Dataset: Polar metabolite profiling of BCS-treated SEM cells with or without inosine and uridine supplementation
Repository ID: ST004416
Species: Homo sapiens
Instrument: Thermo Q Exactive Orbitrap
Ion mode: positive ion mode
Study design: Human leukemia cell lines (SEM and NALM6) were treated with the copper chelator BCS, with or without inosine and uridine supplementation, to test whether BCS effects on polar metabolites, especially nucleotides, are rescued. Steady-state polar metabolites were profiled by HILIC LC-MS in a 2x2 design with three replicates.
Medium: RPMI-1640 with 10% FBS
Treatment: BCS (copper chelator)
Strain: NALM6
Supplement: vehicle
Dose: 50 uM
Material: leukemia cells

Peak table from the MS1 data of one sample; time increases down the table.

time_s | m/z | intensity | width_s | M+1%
39 | 72.050 | 4.4e5 | 102 | -
39 | 512.415 | 7.8e4 | 69 | -
39 | 295.153 | 6.2e4 | 17 | -
39 | 355.224 | 5.5e4 | 40 | -
40 | 195.138 | 7.4e4 | 80 | -
40 | 763.599 | 5.8e4 | 13 | -
40 | 796.540 | 5.7e4 | 12 | -
40 | 147.117 | 5.4e4 | 28 | -
41 | 682.421 | 1.0e5 | 75 | 63
41 | 648.506 | 5.4e4 | 17 | -
43 | 144.927 | 5.4e4 | 11 | -
44 | 263.081 | 2.2e5 | 32 | -
44 | 216.159 | 7.5e4 | 79 | -
44 | 240.152 | 6.1e4 | 12 | -
44 | 162.091 | 6.0e4 | 75 | -
44 | 283.190 | 5.4e4 | 24 | -
45 | 648.404 | 5.9e4 | 75 | -
46 | 130.086 | 7.3e4 | 69 | -
46 | 619.525 | 7.1e4 | 77 | -
46 | 254.121 | 6.4e4 | 8 | -
46 | 476.306 | 5.7e4 | 11 | -
47 | 188.128 | 9.1e4 | 99 | -
47 | 152.071 | 7.6e4 | 72 | -
47 | 258.170 | 6.2e4 | 73 | -
49 | 146.165 | 7.5e4 | 47 | -
49 | 200.201 | 5.5e4 | 13 | -
50 | 103.087 | 1.9e5 | 5 | -
50 | 647.502 | 8.8e4 | 10 | -
50 | 440.943 | 5.5e4 | 34 | -
51 | 85.076 | 5.3e5 | 6 | -
51 | 680.433 | 6.0e4 | 42 | -
51 | 449.337 | 5.7e4 | 24 | -
52 | 138.055 | 8.5e4 | 94 | -
52 | 211.096 | 6.5e4 | 18 | -
53 | 169.133 | 6.1e4 | 25 | -
55 | 448.363 | 6.5e4 | 25 | -
57 | 71.939 | 9.0e5 | 13 | -
58 | 85.076 | 6.3e5 | 6 | -
58 | 98.071 | 4.2e5 | 5 | -
58 | 272.185 | 6.9e4 | 83 | -
58 | 273.253 | 5.7e4 | 35 | -
59 | 551.171 | 6.3e4 | 11 | -
59 | 445.977 | 6.0e4 | 14 | -
59 | 437.373 | 5.8e4 | 12 | -
59 | 163.050 | 5.3e4 | 13 | -
61 | 169.086 | 8.6e4 | 96 | -
62 | 254.121 | 5.8e4 | 26 | -
62 | 436.341 | 5.3e4 | 18 | -
63 | 439.381 | 5.3e4 | 13 | -
64 | 647.502 | 1.1e5 | 14 | -
64 | 151.112 | 6.0e4 | 34 | -
65 | 144.138 | 6.7e4 | 37 | -
65 | 194.154 | 5.3e4 | 16 | -
67 | 434.311 | 7.3e4 | 83 | -
67 | 170.081 | 5.8e4 | 13 | -
68 | 794.603 | 5.8e4 | 10 | -
69 | 128.034 | 7.5e4 | 71 | -
69 | 277.179 | 5.3e4 | 23 | -
70 | 85.076 | 5.8e5 | 8 | -
70 | 98.071 | 2.6e5 | 11 | -
70 | 167.107 | 8.4e4 | 85 | -
70 | 328.175 | 5.4e4 | 25 | -
70 | 146.165 | 5.3e4 | 14 | -
70 | 398.178 | 5.2e4 | 12 | -
71 | 71.939 | 9.0e5 | 8 | -
71 | 228.159 | 6.1e4 | 30 | -
71 | 393.290 | 5.6e4 | 20 | -
71 | 196.126 | 5.5e4 | 42 | -
73 | 141.091 | 7.8e4 | 59 | -
74 | 243.206 | 6.2e4 | 60 | -
74 | 215.183 | 5.7e4 | 46 | -
75 | 254.084 | 8.8e4 | 75 | -
75 | 535.176 | 6.1e4 | 7 | -
75 | 164.067 | 5.9e4 | 18 | -
75 | 483.408 | 5.4e4 | 14 | -
76 | 154.086 | 7.0e4 | 53 | -
76 | 213.168 | 6.0e4 | 13 | -
76 | 656.581 | 5.5e4 | 7 | -
76 | 90.091 | 5.4e4 | 19 | -
76 | 244.933 | 5.3e4 | 18 | -
77 | 278.247 | 2.8e5 | 53 | 29
77 | 135.102 | 9.8e4 | 98 | -
77 | 522.252 | 9.0e4 | 80 | -
77 | 403.232 | 6.7e4 | 54 | -
77 | 125.096 | 6.1e4 | 16 | -
77 | 386.326 | 5.4e4 | 25 | -
80 | 131.162 | 1.4e5 | 72 | -
80 | 211.133 | 6.8e4 | 67 | -
80 | 319.284 | 6.4e4 | 72 | -
80 | 658.508 | 6.2e4 | 28 | -
80 | 845.437 | 6.0e4 | 12 | -
81 | 476.306 | 8.8e4 | 44 | -
81 | 533.388 | 8.6e4 | 92 | -
81 | 165.018 | 7.0e4 | 85 | -
81 | 354.227 | 5.4e4 | 28 | -
82 | 280.100 | 1.1e5 | 94 | -
82 | 302.243 | 7.5e4 | 50 | -
82 | 336.311 | 7.1e4 | 83 | -
82 | 294.206 | 5.6e4 | 8 | -
82 | 288.253 | 5.3e4 | 36 | -
83 | 156.102 | 9.7e4 | 98 | -
83 | 101.060 | 7.1e4 | 83 | -
83 | 147.117 | 5.3e4 | 25 | -
83 | 252.158 | 5.2e4 | 23 | -
84 | 240.152 | 6.8e4 | 46 | -
84 | 370.279 | 6.7e4 | 38 | -
84 | 326.253 | 6.6e4 | 71 | -
84 | 144.138 | 6.1e4 | 22 | -
84 | 445.335 | 6.0e4 | 34 | -
84 | 313.284 | 5.8e4 | 18 | -
86 | 384.295 | 1.1e5 | 98 | -
86 | 577.413 | 9.2e4 | 91 | -
86 | 565.566 | 8.7e4 | 87 | -
86 | 112.076 | 7.8e4 | 83 | -
86 | 184.133 | 7.6e4 | 84 | -
86 | 88.112 | 7.3e4 | 79 | -
86 | 520.333 | 5.9e4 | 18 | -
86 | 223.096 | 5.6e4 | 72 | -
86 | 415.211 | 5.4e4 | 19 | -
86 | 89.060 | 5.3e4 | 23 | -
86 | 648.506 | 5.3e4 | 28 | -
86 | 164.067 | 5.2e4 | 19 | -
87 | 179.143 | 6.2e4 | 47 | -
87 | 354.248 | 5.6e4 | 36 | -
87 | 186.113 | 5.3e4 | 13 | -
87 | 306.300 | 5.3e4 | 40 | -
88 | 123.092 | 1.3e5 | 85 | -
88 | 432.280 | 1.1e5 | 26 | -
89 | 124.039 | 7.6e4 | 68 | -
89 | 367.268 | 6.0e4 | 16 | -
90 | 344.227 | 1.3e5 | 65 | -
90 | 388.253 | 1.2e5 | 35 | -
90 | 100.076 | 6.0e4 | 25 | -
90 | 416.264 | 5.9e4 | 18 | -
92 | 844.434 | 8.9e4 | 77 | -
92 | 200.128 | 7.2e4 | 92 | -
92 | 489.361 | 6.6e4 | 83 | -
92 | 270.115 | 6.1e4 | 23 | -
92 | 294.227 | 5.5e4 | 11 | -
93 | 191.164 | 6.3e4 | 60 | -
93 | 158.081 | 5.7e4 | 41 | -
93 | 312.253 | 5.5e4 | 11 | -
93 | 117.102 | 5.4e4 | 47 | -
93 | 211.097 | 5.4e4 | 42 | -
93 | 651.471 | 5.3e4 | 17 | -
94 | 295.211 | 1.3e5 | 91 | -
94 | 283.175 | 1.1e5 | 65 | -
94 | 312.126 | 1.0e5 | 90 | -
94 | 244.154 | 8.4e4 | 92 | -
94 | 200.184 | 7.8e4 | 87 | -
94 | 154.123 | 5.7e4 | 7 | -
94 | 200.201 | 5.4e4 | 38 | -
95 | 85.076 | 4.3e5 | 5 | -
95 | 101.071 | 1.5e5 | 19 | -
95 | 158.117 | 8.2e4 | 93 | -
95 | 140.034 | 6.0e4 | 12 | -
95 | 647.559 | 5.7e4 | 10 | -
95 | 193.122 | 5.7e4 | 49 | -
95 | 284.082 | 5.2e4 | 22 | -
95 | 343.154 | 5.2e4 | 24 | -
96 | 256.175 | 1.2e5 | 96 | -
96 | 193.144 | 9.2e4 | 84 | -
96 | 170.081 | 6.3e4 | 25 | -
96 | 398.178 | 6.3e4 | 18 | -
98 | 445.177 | 1.0e5 | 74 | -
98 | 142.086 | 9.6e4 | 92 | -
98 | 160.097 | 6.5e4 | 55 | -
99 | 71.939 | 8.5e5 | 17 | -
99 | 179.064 | 1.1e5 | 97 | -
99 | 152.034 | 8.2e4 | 71 | -
99 | 368.263 | 8.0e4 | 72 | -
99 | 354.151 | 6.3e4 | 28 | -
100 | 271.106 | 6.1e4 | 11 | -
101 | 150.112 | 8.2e4 | 62 | -
101 | 229.143 | 5.3e4 | 19 | -
102 | 319.284 | 5.7e4 | 6 | -
104 | 85.076 | 7.0e5 | 5 | -
105 | 269.211 | 8.7e4 | 90 | -
105 | 579.534 | 7.4e4 | 42 | -
107 | 385.273 | 5.4e5 | 15 | -
107 | 339.289 | 4.6e5 | 12 | -
107 | 219.057 | 1.5e5 | 33 | -
108 | 884.543 | 3.5e5 | 8 | -
110 | 838.556 | 9.4e5 | 27 | -
110 | 87.399 | 5.5e5 | 5 | -
111 | 855.075 | 6.2e5 | 14 | -
111 | 789.036 | 5.1e5 | 8 | 85
111 | 885.365 | 4.8e5 | 6 | -
111 | 633.411 | 3.6e5 | 3 | -
111 | 890.607 | 3.3e5 | 5 | -
112 | 597.727 | 6.7e5 | 9 | 74
112 | 811.050 | 5.5e5 | 10 | -
112 | 612.735 | 3.6e5 | 7 | -
113 | 676.301 | 6.2e5 | 14 | -
113 | 625.518 | 6.1e5 | 20 | -
113 | 662.094 | 6.1e5 | 7 | -
113 | 658.291 | 4.9e5 | 12 | -
113 | 902.393 | 4.5e5 | 10 | -
113 | 814.037 | 4.0e5 | 6 | -
113 | 888.074 | 4.0e5 | 8 | -
113 | 883.607 | 3.4e5 | 7 | -
114 | 902.572 | 8.5e5 | 22 | 73
114 | 647.084 | 7.5e5 | 23 | 136
114 | 840.570 | 6.9e5 | 20 | -
114 | 868.589 | 5.6e5 | 13 | -
114 | 849.561 | 5.0e5 | 7 | -
114 | 750.479 | 4.8e5 | 13 | -
114 | 577.518 | 4.4e5 | 14 | -
114 | 825.066 | 4.3e5 | 9 | -
114 | 744.509 | 4.2e5 | 12 | -
114 | 767.024 | 3.7e5 | 7 | -
114 | 549.689 | 3.6e5 | 6 | -
114 | 846.576 | 3.6e5 | 9 | 126
114 | 717.485 | 3.1e5 | 8 | -
115 | 736.463 | 7.0e5 | 9 | -
115 | 833.063 | 7.0e5 | 9 | -
115 | 515.006 | 6.0e5 | 11 | 74
115 | 762.523 | 5.6e5 | 22 | -
115 | 568.376 | 5.6e5 | 13 | -
115 | 574.710 | 4.8e5 | 10 | -
116 | 748.525 | 9.7e5 | 29 | 47
116 | 788.540 | 9.2e5 | 20 | -
116 | 639.409 | 8.9e5 | 21 | -
116 | 888.569 | 8.4e5 | 21 | -
116 | 854.571 | 7.9e5 | 20 | -
116 | 795.570 | 7.3e5 | 36 | -
116 | 661.925 | 7.3e5 | 30 | 97
116 | 837.525 | 7.1e5 | 8 | -
116 | 569.695 | 6.7e5 | 10 | -
116 | 555.020 | 6.4e5 | 8 | 90
116 | 692.437 | 6.2e5 | 11 | -
116 | 827.549 | 6.1e5 | 11 | -
116 | 719.540 | 5.8e5 | 24 | -
116 | 694.464 | 5.8e5 | 13 | -
116 | 878.603 | 5.4e5 | 14 | -
116 | 446.806 | 5.4e5 | 7 | -
116 | 877.089 | 5.1e5 | 10 | -
116 | 583.052 | 5.1e5 | 14 | 120
116 | 638.403 | 4.9e5 | 15 | -
116 | 792.024 | 4.6e5 | 12 | -
118 | 814.557 | 1.0e6 | 25 | 54
118 | 812.545 | 1.0e6 | 24 | -
118 | 81.394 | 9.8e5 | 21 | -
118 | 90.066 | 9.8e5 | 23 | -
118 | 815.515 | 9.5e5 | 14 | -
118 | 757.555 | 8.8e5 | 24 | -
118 | 865.558 | 8.6e5 | 10 | -
118 | 89.842 | 8.6e5 | 23 | -
118 | 84.285 | 8.4e5 | 23 | -
118 | 534.858 | 8.3e5 | 22 | -
118 | 645.428 | 7.9e5 | 13 | 55
118 | 940.099 | 7.7e5 | 10 | -
118 | 862.534 | 7.0e5 | 15 | -
118 | 667.943 | 7.0e5 | 14 | -
118 | 856.583 | 6.8e5 | 23 | -
118 | 704.521 | 6.3e5 | 23 | -
118 | 764.556 | 5.7e5 | 15 | -
118 | 579.039 | 5.7e5 | 11 | -
118 | 882.604 | 5.6e5 | 14 | -
118 | 87.063 | 5.4e5 | 16 | -
118 | 844.549 | 4.7e5 | 9 | -
118 | 738.540 | 4.3e5 | 9 | -
118 | 859.540 | 4.2e5 | 10 | -
118 | 89.953 | 4.1e5 | 9 | -
118 | 85.174 | 3.7e5 | 6 | -
119 | 625.394 | 1.0e6 | 22 | 64
119 | 686.431 | 1.0e6 | 16 | -
119 | 794.002 | 9.7e5 | 18 | -
119 | 774.483 | 9.2e5 | 22 | -
119 | 589.386 | 7.6e5 | 9 | -
119 | 824.014 | 7.6e5 | 17 | -
119 | 846.538 | 6.6e5 | 16 | -
119 | 800.614 | 5.6e5 | 17 | -
119 | 818.605 | 5.4e5 | 13 | -
119 | 890.565 | 5.3e5 | 8 | -
119 | 760.509 | 5.1e5 | 17 | -
119 | 618.736 | 4.4e5 | 9 | -
119 | 81.505 | 4.3e5 | 7 | -
119 | 87.175 | 4.0e5 | 11 | -
120 | 658.473 | 9.6e5 | 19 | -
120 | 342.191 | 8.8e5 | 19 | -
120 | 661.760 | 8.5e5 | 11 | -
120 | 689.557 | 7.9e5 | 21 | -
120 | 578.382 | 7.8e5 | 15 | -
120 | 647.909 | 7.6e5 | 21 | -
120 | 771.568 | 7.4e5 | 19 | -
120 | 920.609 | 6.8e5 | 15 | -
120 | 780.588 | 6.5e5 | 38 | -
120 | 448.318 | 6.4e5 | 10 | -
120 | 742.536 | 5.7e5 | 15 | -
120 | 699.471 | 5.6e5 | 11 | -
120 | 839.558 | 5.0e5 | 18 | -
120 | 90.177 | 4.9e5 | 18 | -
120 | 706.453 | 4.7e5 | 13 | -
120 | 454.301 | 4.6e5 | 6 | -
120 | 564.698 | 3.9e5 | 14 | -
121 | 446.303 | 1.0e6 | 17 | -
121 | 730.458 | 9.5e5 | 17 | -
121 | 490.831 | 9.4e5 | 22 | -
121 | 742.983 | 9.3e5 | 21 | -
121 | 813.542 | 9.1e5 | 18 | -
121 | 559.700 | 8.9e5 | 32 | 64
121 | 896.573 | 8.2e5 | 16 | -
121 | 572.356 | 7.8e5 | 24 | -
121 | 614.445 | 7.5e5 | 19 | -
121 | 689.956 | 7.4e5 | 18 | -
121 | 816.016 | 7.1e5 | 15 | -
121 | 470.332 | 6.8e5 | 17 | -
121 | 87.623 | 6.6e5 | 26 | -
121 | 125.000 | 6.6e5 | 23 | -
121 | 820.619 | 6.1e5 | 19 | -
121 | 822.538 | 5.6e5 | 16 | -
121 | 604.061 | 5.6e5 | 15 | -
121 | 839.631 | 5.1e5 | 16 | -
121 | 639.912 | 4.9e5 | 11 | -
121 | 440.285 | 4.8e5 | 6 | -
122 | 843.545 | 9.1e5 | 20 | 87
122 | 809.021 | 8.8e5 | 21 | -
122 | 849.013 | 8.7e5 | 17 | -
122 | 78.174 | 7.9e5 | 18 | -
122 | 84.507 | 7.4e5 | 36 | -
122 | 538.520 | 7.2e5 | 14 | -
122 | 87.511 | 6.8e5 | 24 | -
122 | 438.970 | 6.7e5 | 9 | -
122 | 514.359 | 5.9e5 | 6 | -
122 | 742.572 | 5.7e5 | 16 | -
122 | 754.568 | 5.6e5 | 11 | -
122 | 81.618 | 4.5e5 | 13 | -
123 | 827.503 | 9.8e5 | 16 | -
123 | 919.602 | 9.3e5 | 21 | -
123 | 740.521 | 8.8e5 | 36 | -
123 | 868.038 | 7.7e5 | 16 | -
123 | 587.889 | 7.5e5 | 28 | -
123 | 642.403 | 6.5e5 | 11 | -
123 | 617.397 | 6.5e5 | 18 | -
123 | 939.597 | 6.3e5 | 17 | -
123 | 565.374 | 5.2e5 | 15 | -
123 | 313.329 | 4.7e5 | 7 | -
124 | 299.161 | 8.9e5 | 19 | -
124 | 675.541 | 8.3e5 | 22 | -
124 | 502.041 | 8.2e5 | 32 | -
124 | 678.469 | 7.9e5 | 26 | -
124 | 651.441 | 7.7e5 | 16 | -
124 | 622.407 | 7.5e5 | 17 | -
124 | 426.306 | 6.5e5 | 24 | -
126 | 743.498 | 8.9e5 | 18 | -
126 | 531.325 | 8.2e5 | 21 | -
126 | 509.814 | 8.0e5 | 16 | -
126 | 553.339 | 6.9e5 | 13 | -
126 | 754.535 | 6.6e5 | 37 | -
126 | 115.075 | 5.5e5 | 31 | -
126 | 871.028 | 5.3e5 | 14 | -
127 | 739.951 | 1.0e6 | 21 | -
127 | 444.275 | 7.8e5 | 13 | -
127 | 272.222 | 7.1e5 | 13 | -
127 | 277.200 | 7.1e5 | 18 | -
127 | 811.666 | 6.8e5 | 24 | -
127 | 772.619 | 6.7e5 | 17 | -
127 | 368.263 | 6.4e5 | 28 | -
127 | 778.571 | 6.1e5 | 18 | -
127 | 457.304 | 6.0e5 | 46 | -
128 | 541.333 | 1.0e6 | 16 | -
128 | 956.561 | 1.0e6 | 16 | -
128 | 828.515 | 1.0e6 | 11 | -
128 | 370.279 | 8.1e5 | 15 | -
128 | 572.334 | 7.5e5 | 16 | -
128 | 254.211 | 6.8e5 | 10 | -
128 | 467.301 | 5.3e5 | 6 | -
129 | 343.187 | 9.6e5 | 23 | -
129 | 601.038 | 8.8e5 | 20 | 83
129 | 412.746 | 7.0e5 | 6 | -
129 | 315.122 | 6.5e5 | 13 | -
129 | 258.206 | 6.5e5 | 9 | -
129 | 332.149 | 5.5e5 | 9 | -
129 | 460.203 | 5.3e5 | 44 | -
130 | 543.006 | 1.0e6 | 26 | -
130 | 352.132 | 8.0e5 | 14 | -
130 | 276.195 | 6.8e5 | 53 | -
130 | 454.284 | 6.8e5 | 16 | -
130 | 74.711 | 6.7e5 | 17 | -
130 | 72.265 | 6.3e5 | 15 | -
130 | 227.164 | 6.1e5 | 10 | -
130 | 77.157 | 5.7e5 | 14 | -
130 | 294.227 | 5.3e5 | 10 | -
130 | 81.825 | 5.0e5 | 9 | -
131 | 445.288 | 9.3e5 | 14 | -
131 | 72.041 | 8.1e5 | 15 | -
131 | 76.933 | 7.0e5 | 14 | -
131 | 452.277 | 6.8e5 | 13 | -
131 | 347.208 | 4.8e5 | 9 | -
132 | 326.253 | 5.7e5 | 10 | -
134 | 163.148 | 6.6e5 | 16 | -
134 | 91.054 | 6.4e5 | 17 | -
134 | 162.038 | 5.7e5 | 8 | -
134 | 255.159 | 5.6e5 | 7 | -
134 | 209.154 | 5.5e5 | 39 | -
134 | 497.343 | 3.9e5 | 7 | -
135 | 239.128 | 9.0e5 | 13 | -
135 | 225.196 | 7.3e5 | 13 | -
135 | 166.159 | 6.9e5 | 8 | -
